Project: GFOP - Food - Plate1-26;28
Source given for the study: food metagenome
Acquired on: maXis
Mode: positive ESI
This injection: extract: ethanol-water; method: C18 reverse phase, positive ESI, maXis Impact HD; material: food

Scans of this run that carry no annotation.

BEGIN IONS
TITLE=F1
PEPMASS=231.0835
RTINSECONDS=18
70.0660 11
96.0808 4
114.0554 7
114.0900 4
118.0853 37
142.0848 100
143.0873 9
229.1532 75
231.0816 9
END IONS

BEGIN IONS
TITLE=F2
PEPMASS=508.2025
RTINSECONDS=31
120.0799 96
121.0833 9
149.0592 7
166.0854 100
167.0890 12
END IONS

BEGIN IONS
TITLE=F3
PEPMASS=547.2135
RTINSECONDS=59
146.0590 14
188.0692 100
189.0734 19
205.0960 30
345.1317 15
END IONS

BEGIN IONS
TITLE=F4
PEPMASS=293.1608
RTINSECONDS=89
91.0522 4
119.0496 14
120.0791 15
121.0833 4
129.1132 4
136.0752 10
137.0616 5
146.0576 7
147.0442 100
148.0431 6
188.0707 22
216.1013 5
END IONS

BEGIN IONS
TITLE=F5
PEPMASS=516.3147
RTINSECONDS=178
72.0809 5
86.0963 15
158.0918 7
175.1204 17
228.1337 9
243.1360 18
257.1621 20
301.0751 6
397.1059 6
516.3156 100
END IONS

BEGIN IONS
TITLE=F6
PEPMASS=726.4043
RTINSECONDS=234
86.0971 19
130.0498 31
147.0756 62
169.1318 100
185.1636 73
197.1275 48
213.1587 50
226.1172 48
233.1283 19
310.2112 28
354.2143 39
356.1898 15
357.2119 21
425.2522 45
426.2490 18
493.2526 15
496.3277 15
524.3172 49
621.3730 20
655.6841 20
706.3660 17
720.4395 25
END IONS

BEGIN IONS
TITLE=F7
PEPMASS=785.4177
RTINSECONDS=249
89.0592 36
133.0830 94
136.0748 27
177.1109 49
185.0912 49
187.1442 42
197.1293 44
203.1001 31
215.1367 78
283.1783 39
286.1408 38
298.1752 72
311.1701 31
399.2236 100
400.2251 38
417.2300 34
428.2110 25
646.3460 62
646.6786 91
647.0061 73
767.4611 40
785.4106 27
END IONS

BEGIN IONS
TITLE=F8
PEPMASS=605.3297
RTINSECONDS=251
127.0869 8
129.1027 10
136.0747 100
155.0800 33
175.1152 8
181.0953 28
183.1484 12
202.0861 10
213.1608 8
228.1302 7
240.1673 10
266.1081 8
268.1652 18
275.1046 10
284.1405 7
292.1292 14
303.2092 6
310.2097 9
351.2010 11
464.7530 14
465.2549 7
530.3347 14
END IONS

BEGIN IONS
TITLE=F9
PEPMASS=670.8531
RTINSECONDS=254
110.0697 8
136.0737 16
173.1267 59
201.1230 100
202.1249 9
217.1330 30
245.1277 13
255.1685 8
270.1186 35
300.1893 66
337.2231 16
365.2186 8
439.7267 11
440.2286 8
480.2512 9
502.2781 13
521.2574 14
521.7610 13
537.2800 9
623.0326 10
634.3295 66
635.3305 25
END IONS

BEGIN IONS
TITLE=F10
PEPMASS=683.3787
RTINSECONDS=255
86.0933 11
127.0842 30
136.0747 12
155.0799 100
156.0824 10
159.0921 14
183.1483 28
211.1404 12
240.1688 37
268.1637 55
269.1721 12
270.1147 9
310.2116 14
339.2413 19
357.2122 12
367.2350 28
399.1642 22
416.1896 9
452.3187 10
489.2692 16
527.2229 11
683.3755 13
END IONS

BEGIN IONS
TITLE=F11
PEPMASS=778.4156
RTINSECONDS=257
116.0682 10
136.0748 100
169.1309 21
181.0957 59
182.0981 11
197.1258 20
258.1074 15
264.1324 13
275.0976 15
292.1277 88
293.1301 15
367.2324 14
404.1453 10
421.1709 59
422.1794 12
568.3318 28
568.8351 25
573.3113 11
632.8545 13
633.3654 11
769.4283 21
778.4167 37
END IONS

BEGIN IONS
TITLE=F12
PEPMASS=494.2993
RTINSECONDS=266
104.1067 11
124.9983 7
184.0735 100
185.0767 6
266.1497 4
478.2924 10
END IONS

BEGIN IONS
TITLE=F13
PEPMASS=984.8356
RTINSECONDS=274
183.1472 5
213.0865 6
230.1127 100
231.1140 10
245.1284 5
252.1348 7
337.2234 20
338.2250 4
365.2169 21
399.2050 4
594.3229 22
595.3240 8
609.3374 8
976.0045 4
END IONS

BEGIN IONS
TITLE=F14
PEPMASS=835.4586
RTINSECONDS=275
120.0802 35
136.0737 58
169.1315 30
181.0967 55
185.1641 14
197.1263 30
226.1186 14
229.1540 55
275.1017 17
279.1683 14
292.1275 100
293.1310 17
404.1407 11
421.1721 63
422.1739 18
617.2910 16
624.8731 37
625.3732 18
689.4023 13
689.8922 11
730.3755 13
835.4560 33
END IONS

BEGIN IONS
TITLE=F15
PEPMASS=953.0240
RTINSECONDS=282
156.0765 34
197.1269 25
243.1078 60
296.1966 46
356.1924 68
381.2242 37
455.2644 18
497.2656 28
536.7934 25
583.3201 27
595.3307 32
638.3499 26
644.8658 34
645.3677 32
694.3956 19
694.9054 18
807.4329 68
807.7659 100
808.1011 78
808.4337 41
808.7662 21
933.5418 20
END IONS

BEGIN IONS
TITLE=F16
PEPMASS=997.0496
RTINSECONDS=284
169.1311 17
197.1288 22
226.1174 22
296.1971 34
340.1591 32
395.2631 25
453.2423 52
454.2508 17
540.2759 18
545.7954 21
583.3166 20
635.3473 28
638.3495 39
639.3517 22
653.3615 100
654.3640 39
767.0772 50
767.4090 57
767.7496 28
768.0805 23
834.4790 17
934.5513 17
END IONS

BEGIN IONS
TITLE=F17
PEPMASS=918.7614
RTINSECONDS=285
169.1315 29
197.1274 32
243.1080 50
244.1646 37
296.1959 46
356.1914 60
455.2621 18
488.2654 21
497.2689 34
537.2945 18
583.3239 32
595.3303 22
638.3533 31
644.8646 39
645.3697 30
663.3812 19
694.4012 18
761.7459 96
762.0804 100
762.4152 93
762.7480 51
763.0776 22
END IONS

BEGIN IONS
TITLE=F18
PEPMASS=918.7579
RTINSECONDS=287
169.1328 20
197.1274 30
243.1078 41
244.1643 28
296.1960 33
342.1797 13
356.1918 47
455.2636 16
488.2662 18
497.2716 23
537.2978 15
583.3237 28
595.3304 20
638.3500 25
644.8658 28
645.3663 22
663.3804 14
761.7458 77
762.0797 100
762.4137 67
762.7471 41
763.0817 20
END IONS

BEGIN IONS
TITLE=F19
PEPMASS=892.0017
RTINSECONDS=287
136.0749 62
169.1326 25
181.0967 40
183.1469 22
197.1275 26
211.1439 19
264.1327 13
275.1028 20
292.1279 100
293.1309 16
296.1954 14
326.1694 14
342.2378 46
421.1711 83
422.1761 13
453.2438 14
681.4173 39
681.9165 25
730.3775 19
889.4649 15
889.9690 13
892.0012 89
END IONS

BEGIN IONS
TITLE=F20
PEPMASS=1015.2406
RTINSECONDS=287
197.1275 23
243.1083 89
296.1954 33
311.1728 23
338.1822 23
342.1799 23
356.1905 100
357.1911 23
497.2663 28
537.3030 35
583.3184 31
595.8381 20
644.8656 24
645.3725 27
761.7527 22
762.0793 30
762.4150 24
828.4630 86
828.9658 74
829.4631 61
829.9606 30
1015.2455 36
END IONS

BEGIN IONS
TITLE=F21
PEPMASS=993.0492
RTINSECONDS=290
169.1330 14
197.1275 20
226.1176 19
244.1641 17
296.1959 34
340.1605 31
395.2638 19
453.2447 52
540.2775 18
545.7982 16
583.3218 20
635.3495 24
636.3425 18
638.3494 35
653.3615 100
654.3634 33
761.7446 49
762.0778 63
762.4144 48
762.7453 27
834.4728 15
933.5400 20
END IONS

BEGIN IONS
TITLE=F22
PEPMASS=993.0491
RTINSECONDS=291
197.1284 25
226.1179 18
244.1644 25
296.1957 40
340.1606 41
395.2647 20
453.2448 64
455.2625 16
537.3006 16
545.7975 19
583.3234 28
635.3516 26
636.3443 18
638.3506 41
653.3601 100
654.3641 36
761.7448 62
762.0793 69
762.4139 53
762.7455 28
834.4713 19
933.5389 18
END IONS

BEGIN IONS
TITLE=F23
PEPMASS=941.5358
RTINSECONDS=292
136.0739 10
169.1327 8
197.1272 12
234.1440 8
243.1077 18
292.1280 17
296.1962 9
356.1920 24
421.1707 15
497.2700 9
583.3239 10
595.3312 10
638.3482 10
644.8638 17
645.3681 12
694.3965 9
714.8797 100
715.3819 74
715.8826 39
716.3853 13
846.4402 9
941.5352 17
END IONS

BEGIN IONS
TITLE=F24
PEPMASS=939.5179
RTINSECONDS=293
136.0750 8
169.1326 11
197.1273 11
234.1428 11
243.1082 18
292.1282 13
296.1971 12
356.1916 23
421.1704 11
497.2725 11
537.2988 9
583.3231 10
595.3332 12
638.3503 12
644.8652 13
645.3657 12
694.3980 9
714.8792 100
715.3815 77
715.8812 38
716.3829 16
846.4361 12
END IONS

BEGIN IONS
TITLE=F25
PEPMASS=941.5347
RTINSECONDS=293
169.1327 8
197.1281 10
234.1434 8
243.1075 17
292.1286 9
296.1964 13
356.1916 22
497.2711 10
537.2944 9
583.3217 11
595.3308 10
595.8315 7
638.3495 10
644.8648 17
645.3667 14
694.3998 8
714.8796 100
715.3823 82
715.8817 39
716.3806 14
846.4360 12
941.5325 9
END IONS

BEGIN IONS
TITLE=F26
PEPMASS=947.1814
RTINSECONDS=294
197.1291 13
234.1437 13
243.1070 33
245.1268 12
308.1908 11
311.1712 16
342.1797 12
356.1898 33
395.2630 11
409.2348 12
455.2617 11
583.3218 14
638.3476 12
714.8789 100
715.3841 73
715.8843 34
716.3801 20
807.4258 15
807.7621 21
808.1017 19
808.4380 11
846.4290 11
END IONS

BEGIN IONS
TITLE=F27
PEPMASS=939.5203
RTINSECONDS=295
169.1322 14
197.1285 18
234.1451 10
243.1081 20
296.1969 15
308.1947 8
342.1777 8
356.1934 22
497.2692 9
537.2951 8
583.3195 15
595.3324 12
595.8357 9
638.3483 13
644.8658 15
645.3683 16
714.8785 100
715.3821 73
715.8844 36
716.3833 15
846.4417 11
933.5394 12
END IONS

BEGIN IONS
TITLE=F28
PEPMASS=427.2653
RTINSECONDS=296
118.0845 69
119.0894 5
297.1288 6
425.2526 28
427.2641 100
END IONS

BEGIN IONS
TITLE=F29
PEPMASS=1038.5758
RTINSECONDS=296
169.1322 12
197.1276 14
226.1169 9
296.1965 15
340.1608 16
453.2461 28
540.2774 10
583.3224 12
635.3521 14
638.3491 15
653.3609 58
654.3655 22
714.8799 100
715.3815 76
715.8824 40
716.3828 13
826.4550 13
834.4727 10
846.4412 9
933.5392 16
1032.6079 23
1033.6105 13
END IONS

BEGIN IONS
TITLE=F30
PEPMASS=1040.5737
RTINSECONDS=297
169.1320 7
197.1271 9
226.1173 8
296.1958 11
340.1614 16
453.2452 25
540.2755 8
583.3228 9
635.3506 14
636.3427 9
638.3514 13
653.3606 61
654.3647 19
714.8794 100
715.3813 73
715.8820 35
716.3837 13
834.4716 10
842.9866 7
933.5396 12
1032.6095 21
1033.6124 12
END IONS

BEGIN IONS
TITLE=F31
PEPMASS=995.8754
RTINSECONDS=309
205.1171 12
227.1044 17
296.1942 17
326.1693 21
340.1609 34
395.2632 14
453.2449 43
454.2467 15
455.2648 12
583.3199 40
584.3233 15
585.3162 14
625.3699 15
635.3462 23
636.3461 21
638.3447 27
653.3604 100
654.3635 30
718.3478 14
834.4706 14
908.4898 13
933.5436 17
END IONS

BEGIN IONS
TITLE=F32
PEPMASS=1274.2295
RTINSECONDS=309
120.0804 19
127.0849 12
155.0801 16
242.1117 11
244.1281 38
250.1174 10
268.1281 22
276.1352 10
286.1376 12
307.1383 21
325.1485 23
414.2336 12
424.2204 12
442.2292 11
1264.5575 15
1264.8947 10
1265.2341 12
1267.8907 20
1268.2247 20
1268.5586 15
1268.8911 15
1274.2296 100
END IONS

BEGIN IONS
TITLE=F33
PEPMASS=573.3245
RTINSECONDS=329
571.3022 11
573.3233 100
END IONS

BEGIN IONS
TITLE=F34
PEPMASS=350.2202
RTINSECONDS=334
109.0995 87
119.0858 10
137.0833 10
141.1268 12
155.1056 84
156.1101 17
173.1153 100
174.1193 11
199.0566 9
229.0767 13
247.0828 25
277.2169 10
END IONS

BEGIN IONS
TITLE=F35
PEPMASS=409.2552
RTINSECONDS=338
81.0714 6
109.1013 7
118.0866 7
182.1880 7
226.1791 9
236.1647 10
254.1723 18
255.1746 9
277.2150 8
294.2404 10
301.1887 7
348.2822 9
353.2301 6
364.2747 8
365.2901 6
366.2519 11
366.3004 100
367.3024 10
375.2064 6
394.2976 12
407.2444 17
409.2556 68
END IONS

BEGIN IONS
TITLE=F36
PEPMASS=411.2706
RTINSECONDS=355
118.0844 1
281.1735 1
294.2414 2
348.2924 1
366.2996 9
367.2970 2
373.1959 2
394.3073 1
409.2564 12
411.2723 100
END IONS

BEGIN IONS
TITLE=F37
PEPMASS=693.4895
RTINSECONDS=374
335.2205 18
336.2229 5
381.2604 100
382.2629 25
END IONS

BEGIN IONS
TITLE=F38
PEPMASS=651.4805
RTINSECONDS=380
335.2187 40
336.2221 15
337.2341 100
338.2375 21
END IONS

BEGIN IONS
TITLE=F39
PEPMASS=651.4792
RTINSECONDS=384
335.2184 34
336.2211 6
337.2337 100
338.2369 22
END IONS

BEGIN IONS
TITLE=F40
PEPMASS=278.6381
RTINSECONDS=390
81.0679 8
86.0973 12
104.1060 67
112.9903 10
125.0002 32
131.0009 37
136.9304 23
139.0315 10
149.0092 22
154.9408 23
162.9435 14
166.0624 11
172.9513 22
180.9569 29
184.0722 100
185.0775 12
190.9629 10
198.9666 26
216.9776 49
228.9772 19
240.0326 9
277.1381 13
END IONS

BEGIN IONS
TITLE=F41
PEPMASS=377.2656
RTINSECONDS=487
81.0701 4
131.0001 6
149.0098 7
167.0212 5
319.1944 4
337.2040 14
338.2072 7
355.2177 5
377.2670 100
END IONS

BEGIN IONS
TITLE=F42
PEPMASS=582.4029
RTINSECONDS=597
173.1582 5
203.0491 4
582.4027 100
END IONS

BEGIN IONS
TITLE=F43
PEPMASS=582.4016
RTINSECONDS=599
582.4035 100
END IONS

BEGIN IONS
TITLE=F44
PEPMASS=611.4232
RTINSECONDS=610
115.1084 3
611.4243 100
END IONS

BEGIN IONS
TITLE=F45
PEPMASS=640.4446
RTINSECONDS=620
115.1109 3
173.1529 4
203.0515 6
640.4434 100
END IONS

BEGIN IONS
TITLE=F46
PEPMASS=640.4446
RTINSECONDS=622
115.1131 3
173.1533 5
203.0487 4
640.4451 100
END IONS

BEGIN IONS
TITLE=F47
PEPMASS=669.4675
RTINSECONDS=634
575.4985 3
622.0308 21
623.0337 3
669.4636 100
END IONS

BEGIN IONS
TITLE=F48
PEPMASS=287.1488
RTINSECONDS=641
115.0550 16
116.9700 7
133.9702 8
135.0435 37
143.0234 7
143.0508 20
171.0459 18
173.0598 6
201.0544 100
202.0561 17
210.8821 10
215.8907 6
228.8935 22
238.8723 7
246.9034 6
287.1502 6
END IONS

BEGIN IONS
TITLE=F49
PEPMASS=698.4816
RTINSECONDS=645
115.1088 6
173.1554 6
203.0532 9
365.1020 6
603.5240 4
698.4890 100
END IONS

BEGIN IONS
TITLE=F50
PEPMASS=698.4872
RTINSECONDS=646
173.1515 4
190.9064 3
203.0527 4
365.1059 5
698.4874 100
END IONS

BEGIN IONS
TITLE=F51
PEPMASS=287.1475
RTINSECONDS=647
115.0531 27
116.0505 6
135.0432 37
143.0491 18
151.0987 8
159.0425 6
171.0443 19
173.0603 6
201.0544 100
202.0559 15
210.8825 13
215.8850 5
220.8785 6
228.8928 8
229.8987 5
230.8901 5
233.9007 5
240.8749 6
246.9020 5
END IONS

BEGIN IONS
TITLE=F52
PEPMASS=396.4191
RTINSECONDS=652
144.1373 21
396.4189 100
END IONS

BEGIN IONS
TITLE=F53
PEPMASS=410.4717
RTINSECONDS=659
85.1007 3
156.1357 4
408.4178 33
410.4727 100
END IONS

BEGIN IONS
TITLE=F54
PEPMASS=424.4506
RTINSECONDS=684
200.1983 4
256.2628 3
365.1045 10
424.4516 100
END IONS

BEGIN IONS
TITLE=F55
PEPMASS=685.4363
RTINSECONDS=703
685.3323 2
685.4354 100
END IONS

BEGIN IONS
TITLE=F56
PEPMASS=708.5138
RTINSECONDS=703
439.2000 12
495.2642 53
496.2693 16
551.3288 100
552.3325 38
607.3901 93
608.3943 52
609.4011 9
663.4534 92
664.4568 46
665.4604 9
END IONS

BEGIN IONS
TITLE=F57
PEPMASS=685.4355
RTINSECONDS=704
496.2715 1
552.3329 1
553.3307 1
609.3968 1
665.4589 1
685.4362 100
END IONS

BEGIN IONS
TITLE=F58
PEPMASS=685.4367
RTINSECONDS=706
496.2713 1
497.2707 1
553.3304 1
609.3989 1
665.4604 1
685.4365 100
END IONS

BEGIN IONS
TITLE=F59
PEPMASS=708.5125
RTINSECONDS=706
439.2037 10
495.2668 59
496.2701 21
551.3292 92
552.3326 34
553.3363 6
607.3914 100
608.3956 45
609.4012 7
663.4552 80
664.4580 46
665.4592 9
END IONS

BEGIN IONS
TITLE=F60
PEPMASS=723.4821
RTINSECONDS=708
495.2652 10
551.3304 13
552.3337 5
607.3940 12
608.3950 8
663.4524 10
664.4627 5
685.4363 100
686.4393 28
687.4449 4
END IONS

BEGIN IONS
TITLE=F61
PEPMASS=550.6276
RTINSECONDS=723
298.3492 4
550.6265 100
END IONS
